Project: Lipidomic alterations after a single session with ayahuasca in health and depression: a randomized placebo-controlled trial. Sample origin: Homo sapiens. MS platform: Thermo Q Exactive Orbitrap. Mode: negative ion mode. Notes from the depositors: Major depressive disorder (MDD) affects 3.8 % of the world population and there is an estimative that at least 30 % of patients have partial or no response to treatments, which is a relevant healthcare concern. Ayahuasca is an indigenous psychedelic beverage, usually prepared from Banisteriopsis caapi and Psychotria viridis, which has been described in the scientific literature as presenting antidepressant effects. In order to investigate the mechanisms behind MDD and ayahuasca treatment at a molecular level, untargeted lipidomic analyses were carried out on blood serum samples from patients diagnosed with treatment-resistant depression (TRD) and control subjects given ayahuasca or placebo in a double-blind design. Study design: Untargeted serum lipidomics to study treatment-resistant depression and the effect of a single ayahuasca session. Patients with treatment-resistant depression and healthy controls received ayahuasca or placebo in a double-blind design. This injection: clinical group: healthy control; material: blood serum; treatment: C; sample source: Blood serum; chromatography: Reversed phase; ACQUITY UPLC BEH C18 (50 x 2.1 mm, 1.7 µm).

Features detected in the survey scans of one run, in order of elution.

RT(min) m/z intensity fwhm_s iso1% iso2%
1.23 355.978 3.9e5 53 - -
1.23 410.162 9.2e4 8 - -
1.23 243.160 6.6e4 56 - -
1.23 392.851 6.4e4 20 - -
1.24 445.187 3.2e5 5 27 -
1.24 146.960 1.0e5 11 - -
1.24 357.974 6.7e4 13 - -
1.24 477.249 6.4e4 4 - -
1.25 722.319 2.5e5 4 39 -
1.27 695.299 1.5e5 5 42 -
1.27 215.165 6.6e4 41 - -
1.28 146.960 1.2e5 23 - -
1.28 125.900 1.0e5 12 - -
1.29 130.992 6.1e4 13 - -
1.32 758.047 1.5e5 5 44 -
1.32 755.072 8.5e4 5 - -
1.32 173.045 6.8e4 19 - -
1.32 229.144 6.2e4 21 - -
1.32 653.301 5.9e4 7 - -
1.33 300.912 8.8e4 84 - -
1.35 424.178 7.5e4 7 - -
1.35 223.029 6.1e4 30 - -
1.37 761.354 1.8e5 5 - -
1.37 140.974 1.5e5 7 - -
1.37 172.965 8.7e4 18 - -
1.37 141.026 8.6e4 17 - -
1.37 259.155 6.9e4 90 - -
1.38 330.902 1.9e5 19 - -
1.38 403.000 1.4e5 13 - -
1.38 142.975 1.4e5 19 - -
1.39 430.861 1.2e5 19 - -
1.39 408.879 1.0e5 19 - -
1.39 374.920 8.1e4 15 - -
1.39 357.192 6.4e4 23 - -
1.40 320.997 3.0e5 13 - -
1.40 270.935 1.9e5 25 - -
1.40 147.013 5.9e4 19 - -
1.42 412.905 1.9e5 19 - -
1.42 434.886 8.7e4 10 - -
1.42 134.865 6.1e4 13 - -
1.43 238.994 2.2e5 14 - -
1.43 352.938 1.3e5 16 - -
1.43 434.941 6.3e4 9 - -
1.43 327.254 6.1e4 6 - -
1.43 168.999 5.9e4 7 - -
1.44 141.011 3.5e5 23 - -
1.44 533.276 2.1e5 6 30 -
1.44 689.176 9.3e4 4 - -
1.44 175.098 7.3e4 12 - -
1.45 144.028 1.8e5 19 - -
1.45 494.908 8.1e4 19 - -
1.45 357.974 6.4e4 7 - -
1.45 116.080 5.8e4 16 - -
1.47 200.174 1.3e5 8 - -
1.47 125.900 1.0e5 9 - -
1.49 753.189 1.0e5 3 - -
1.49 172.965 8.9e4 29 - -
1.50 154.995 6.0e4 17 - -
1.52 141.063 1.3e5 7 - -
1.52 516.864 6.0e4 9 - -
1.52 167.071 5.8e4 29 - -
1.53 162.940 1.0e5 19 - -
1.53 270.926 8.0e4 42 - -
1.55 469.140 1.5e5 4 - -
1.57 146.960 1.0e5 10 - -
1.57 374.949 7.2e4 91 - -
1.57 431.183 6.7e4 4 - -
1.57 199.053 6.1e4 8 - -
1.57 155.008 5.9e4 6 - -
1.58 293.125 3.3e5 4 - -
1.58 141.011 3.3e5 10 - -
1.59 144.028 1.2e5 7 - -
1.59 467.312 1.1e5 4 - -
1.59 301.166 5.9e4 13 - -
1.60 364.929 6.6e4 34 - -
1.60 287.045 5.8e4 38 - -
1.62 448.846 6.5e4 28 - -
1.62 175.954 6.4e4 52 - -
1.63 270.898 7.6e4 55 - -
1.64 125.900 9.0e4 10 - -
1.65 406.936 8.3e4 17 - -
1.65 229.144 7.9e4 10 - -
1.66 470.828 6.3e4 28 - -
1.68 442.867 8.0e4 19 - -
1.68 336.894 6.8e4 42 - -
1.68 225.150 6.2e4 19 - -
1.69 373.898 1.3e5 28 - -
1.70 172.950 8.4e4 18 - -
1.70 176.984 8.1e4 37 - -
1.70 251.148 6.5e4 57 - -
1.70 255.124 5.8e4 10 - -
1.73 141.011 3.1e5 18 - -
1.73 140.973 1.5e5 5 - -
1.73 146.960 1.1e5 16 - -
1.73 387.203 6.5e4 45 - -
1.74 141.063 1.3e5 7 - -
1.74 274.880 9.1e4 18 - -
1.74 289.909 7.8e4 17 - -
1.74 116.080 6.9e4 36 - -
1.75 365.889 9.6e4 22 - -
1.75 275.971 6.3e4 15 - -
1.78 334.897 1.4e5 21 - -
1.78 172.966 8.7e4 10 - -
1.78 412.874 7.5e4 18 - -
1.78 155.008 5.9e4 11 - -
1.79 494.828 9.2e4 28 - -
1.80 561.307 8.9e4 8 - -
1.80 130.992 8.1e4 25 - -
1.80 111.020 8.0e4 136 - -
1.80 259.119 6.4e4 51 - -
1.81 346.879 2.0e5 44 21 -
1.81 572.806 1.1e5 11 - -
1.81 236.953 9.6e4 14 - -
1.83 165.019 6.6e4 3 - -
1.83 364.928 6.5e4 7 - -
1.83 375.166 5.9e4 44 - -
1.83 298.247 5.9e4 13 - -
1.84 364.889 3.2e5 48 - -
1.84 256.919 8.1e4 32 - -
1.85 469.885 1.6e5 22 - -
1.86 146.971 1.1e5 45 - -
1.86 416.884 6.3e4 38 - -
1.88 194.940 1.5e5 13 - -
1.89 362.982 1.1e5 6 - -
1.89 147.013 7.0e4 35 - -
1.89 194.989 6.4e4 7 - -
1.89 452.872 6.3e4 28 - -
1.90 381.009 3.6e5 9 - -
1.90 143.991 3.6e5 7 - -
1.90 320.997 2.9e5 7 - -
1.90 478.934 2.8e5 6 18 -
1.90 440.949 2.5e5 6 - -
1.90 403.000 2.2e5 5 - -
1.90 144.028 1.9e5 10 - -
1.90 282.948 1.9e5 6 - -
1.90 463.012 1.8e5 6 - -
1.90 496.890 1.8e5 7 28 -
1.90 263.013 1.6e5 5 - -
1.90 345.016 1.5e5 5 - -
1.90 551.032 1.5e5 4 - -
1.90 146.972 1.3e5 162 - -
1.90 500.971 9.8e4 4 - -
1.90 174.002 9.7e4 4 - -
1.90 455.014 8.4e4 3 - -
1.90 382.915 7.1e4 7 - -
1.90 578.893 6.8e4 5 - -
1.90 337.236 6.0e4 7 - -
1.91 418.967 3.3e5 6 - -
1.91 209.004 2.8e5 7 - -
1.91 373.011 2.8e5 5 - -
1.91 197.963 2.6e5 7 - -
1.91 148.970 2.3e5 158 - -
1.91 255.960 2.1e5 12 22 -
1.91 127.996 1.3e5 8 - -
1.91 230.028 1.3e5 9 - -
1.91 522.952 9.0e4 4 - -
1.91 582.919 8.8e4 5 - -
1.91 125.900 8.6e4 45 - -
1.91 227.093 6.9e4 19 - -
1.91 475.854 6.8e4 32 - -
1.91 358.891 6.8e4 6 - -
1.91 322.948 6.6e4 6 - -
1.91 578.838 6.0e4 4 - -
1.93 336.910 3.6e5 11 20 -
1.93 301.217 2.3e5 5 26 -
1.93 141.024 2.2e5 11 - -
1.93 556.857 1.9e5 9 24 -
1.93 500.916 1.8e5 6 - -
1.93 181.009 1.5e5 6 - -
1.93 485.003 7.3e4 5 - -
1.93 390.294 7.1e4 21 - -
1.93 128.035 6.4e4 22 - -
1.93 213.077 6.1e4 14 - -
1.94 256.958 1.6e5 14 - -
1.94 327.001 8.0e4 13 - -
1.94 434.887 6.8e4 8 - -
1.94 371.170 6.6e4 7 - -
1.94 537.347 6.3e4 12 - -
1.94 113.024 6.0e4 21 - -
1.94 244.044 5.9e4 6 - -
1.96 393.172 6.2e4 12 - -
1.97 146.961 1.1e5 15 - -
1.97 231.175 9.3e4 4 - -
1.97 394.903 6.4e4 35 - -
1.97 445.245 6.2e4 4 - -
1.99 628.746 6.1e4 15 - -
1.99 516.864 5.8e4 13 - -
2.00 172.950 9.1e4 31 - -
2.00 146.919 5.8e4 23 - -
2.00 215.165 5.8e4 6 - -
2.02 172.966 9.0e4 27 - -
2.02 153.092 7.0e4 57 - -
2.04 229.108 5.8e4 64 - -
2.05 415.234 5.8e4 13 - -
2.06 247.170 8.5e4 5 - -
2.06 169.123 6.6e4 53 - -
2.06 371.207 6.0e4 13 - -
2.07 249.150 5.8e4 42 - -
2.09 330.956 1.3e5 42 - -
2.15 202.026 6.1e4 24 - -
2.15 334.938 6.1e4 10 - -
2.18 309.205 1.1e5 6 - -
2.18 323.189 9.4e4 7 - -
2.18 367.886 6.5e4 8 - -
2.20 357.975 6.5e4 25 - -
2.23 376.891 1.3e5 36 - -
2.25 409.236 5.9e4 6 - -
2.28 162.940 6.1e4 20 - -
2.30 330.902 1.2e5 15 - -
2.30 408.879 6.2e4 24 - -
2.33 146.960 1.1e5 7 - -
2.33 375.166 7.1e4 23 - -
2.34 301.129 5.8e4 19 - -
2.37 547.863 6.7e4 29 - -
2.38 141.011 2.9e5 25 - -
2.39 146.960 1.2e5 18 - -
2.39 172.950 8.7e4 24 - -
2.39 154.995 7.3e4 94 - -
2.39 225.150 6.1e4 49 - -
2.41 307.122 7.0e4 5 - -
2.41 253.144 6.0e4 88 - -
2.43 283.155 6.7e4 12 - -
2.44 274.879 6.9e4 30 - -
2.46 654.808 9.8e4 15 - -
2.46 173.045 6.6e4 76 - -
2.48 335.220 2.1e5 6 - -
2.48 172.951 8.1e4 23 - -
2.49 349.205 1.6e5 7 - -
2.49 141.063 1.1e5 7 - -
2.49 155.008 6.2e4 16 - -
2.51 140.973 1.5e5 8 - -
2.51 345.155 5.9e4 47 - -
2.53 218.963 1.1e5 18 - -
2.53 293.945 1.0e5 22 - -
2.53 310.956 6.6e4 37 - -
2.53 142.910 6.1e4 49 - -
2.53 227.092 6.0e4 57 - -
2.54 470.828 8.4e4 71 - -
2.54 387.203 5.9e4 16 - -
2.55 213.113 6.0e4 76 - -
2.58 572.805 1.2e5 56 49 -
2.59 215.165 6.6e4 33 - -
2.60 146.960 1.0e5 22 - -
2.60 125.900 7.3e4 18 - -
2.63 394.903 6.0e4 11 - -
2.63 382.941 6.0e4 24 - -
2.64 357.192 7.0e4 82 - -
2.64 415.234 6.3e4 17 - -
2.67 113.024 6.0e4 54 - -
2.68 448.846 9.2e4 41 - -
2.68 172.106 7.6e4 145 - -
2.68 149.009 7.2e4 25 - -
2.68 352.857 6.4e4 37 - -
2.69 424.856 7.5e4 39 - -
2.70 494.828 1.0e5 36 - -
2.70 172.950 8.3e4 22 - -
2.70 116.080 6.2e4 54 - -
2.72 392.851 6.4e4 40 - -
2.72 367.886 6.1e4 7 - -
2.73 375.166 5.9e4 16 - -
2.74 350.850 6.1e4 69 - -
2.74 147.013 6.0e4 78 - -
2.77 371.868 1.9e5 143 - -
2.77 172.966 8.5e4 39 - -
2.77 225.113 7.4e4 51 - -
2.77 165.019 6.8e4 51 - -
2.78 125.900 7.9e4 13 - -
2.79 452.873 8.0e4 86 - -
2.80 211.098 6.4e4 24 - -
2.82 294.888 2.4e5 85 - -
2.82 512.839 1.2e5 67 - -
2.85 332.884 1.2e5 145 - -
2.85 146.961 8.4e4 7 - -
2.85 131.035 6.5e4 70 - -
2.86 146.960 1.0e5 17 - -
2.86 117.019 7.6e4 72 - -
2.86 361.187 6.7e4 16 - -
2.86 290.169 5.9e4 14 - -
2.86 197.118 5.9e4 36 - -
2.88 125.900 6.9e4 12 - -
2.88 265.148 6.7e4 16 - -
2.89 172.950 7.8e4 38 - -
2.91 249.150 6.1e4 16 - -
2.93 311.902 3.5e5 155 - -
2.94 467.286 8.8e4 102 - -
2.94 183.033 6.1e4 22 - -
2.95 334.993 9.7e4 12 - -
2.96 375.221 3.7e5 7 19 -
2.96 293.891 3.4e5 143 - -
2.96 142.910 6.7e4 42 - -
2.98 361.236 3.7e5 7 25 -
2.98 312.899 2.9e5 85 19 -
2.98 436.858 9.0e4 47 - -
2.98 290.884 8.4e4 36 - -
2.99 430.836 1.6e5 65 37 -
2.99 125.900 7.7e4 10 - -
3.00 281.240 1.5e5 7 - -
3.00 140.972 1.4e5 15 - -
3.00 197.082 5.8e4 11 - -
3.01 141.011 2.8e5 50 - -
3.01 372.865 1.3e5 59 - -
3.01 327.254 6.2e4 30 - -
3.04 508.813 1.3e5 40 - -
3.04 524.278 1.1e5 7 39 -
3.04 285.207 6.5e4 91 - -
3.06 283.192 7.7e4 36 - -
3.06 294.943 7.0e4 73 - -
3.09 431.228 7.2e4 49 - -
3.09 243.160 7.1e4 75 - -
3.09 355.011 7.0e4 54 - -
3.10 343.176 6.2e4 5 - -
3.11 140.972 1.3e5 10 - -
3.12 328.959 2.5e5 207 - -
3.12 237.950 9.7e4 69 - -
3.14 329.249 1.7e5 9 31 -
3.14 146.960 1.2e5 16 - -
3.14 171.066 7.6e4 131 - -
3.14 334.993 5.8e4 13 - -
3.15 337.143 1.5e5 5 - -
3.15 141.062 1.2e5 13 - -
3.15 274.879 7.8e4 46 - -
3.15 125.900 7.1e4 10 - -
3.15 387.203 6.3e4 42 - -
3.15 371.171 6.1e4 4 - -
3.16 347.171 1.6e5 7 - -
3.16 270.899 1.2e5 177 - -
3.16 444.864 6.6e4 59 - -
3.17 550.840 8.6e4 55 - -
3.17 348.276 8.5e4 27 - -
3.17 251.148 7.4e4 14 - -
3.17 376.944 7.1e4 25 - -
3.17 214.969 6.2e4 20 - -
3.19 217.087 1.2e5 9 - -
3.19 257.103 7.5e4 139 - -
3.19 381.033 6.1e4 31 - -
3.22 382.013 1.3e5 24 - -
3.24 500.279 1.3e5 6 - -
3.24 375.166 5.9e4 24 - -
3.25 141.011 2.3e5 12 - -
3.25 434.932 1.6e5 35 - -
3.25 302.999 1.4e5 43 - -
3.25 153.092 7.3e4 52 - -
3.25 494.899 6.0e4 11 - -
3.25 193.087 5.8e4 7 - -
3.26 490.873 1.2e5 19 - -
3.26 286.951 6.5e4 42 - -
3.26 291.008 6.3e4 7 - -
3.26 223.798 6.2e4 8 - -
3.26 320.997 6.2e4 16 - -
3.26 319.034 6.2e4 7 - -
3.26 253.145 6.1e4 11 - -
3.27 547.863 8.8e4 58 - -
3.29 259.119 7.5e4 39 - -
3.30 412.895 1.9e5 44 - -
3.30 470.885 9.8e4 69 - -
3.30 165.019 7.3e4 24 - -
3.30 229.108 7.0e4 4 - -
3.31 216.988 1.7e5 10 - -
3.31 412.874 1.3e5 49 - -
3.31 123.056 6.5e4 33 - -
3.32 330.947 1.7e5 35 - -
3.32 412.950 1.2e5 30 - -
3.32 283.155 6.2e4 7 - -
3.33 330.893 2.7e5 35 - -
3.33 467.312 2.1e5 5 - -
3.33 211.931 9.4e4 21 - -
3.33 461.239 6.5e4 7 - -
3.33 212.928 6.0e4 11 - -
3.35 141.011 2.5e5 19 - -
3.35 216.919 2.0e5 21 - -
3.35 378.985 1.5e5 18 - -
3.35 290.906 9.0e4 38 - -
3.35 172.950 8.0e4 7 - -
3.36 267.233 2.5e5 8 - -
3.36 189.979 6.5e4 13 - -
3.36 492.961 5.8e4 8 - -
3.37 543.284 8.8e4 101 - -
3.37 184.010 8.5e4 18 - -
3.37 478.984 8.1e4 7 - -
3.37 200.950 6.3e4 32 - -
3.38 174.992 2.6e5 35 - -
3.38 344.999 2.3e5 16 - -
3.38 125.900 9.1e4 15 - -
3.38 213.114 7.0e4 69 - -
3.40 538.998 1.9e5 40 - -
3.40 614.984 1.3e5 24 - -
3.40 428.915 1.2e5 28 - -
3.40 146.960 1.1e5 10 - -
3.40 568.948 7.6e4 24 - -
3.40 366.033 7.4e4 6 - -
3.40 265.148 7.0e4 18 - -
3.40 494.940 5.9e4 15 - -
3.41 469.885 2.5e5 108 - -
3.41 468.308 9.7e4 33 - -
3.41 178.978 9.6e4 12 - -
3.41 315.916 8.5e4 26 - -
3.41 412.937 8.2e4 29 - -
3.41 501.026 8.2e4 12 - -
3.41 334.970 8.0e4 6 - -
3.41 599.007 7.9e4 11 - -
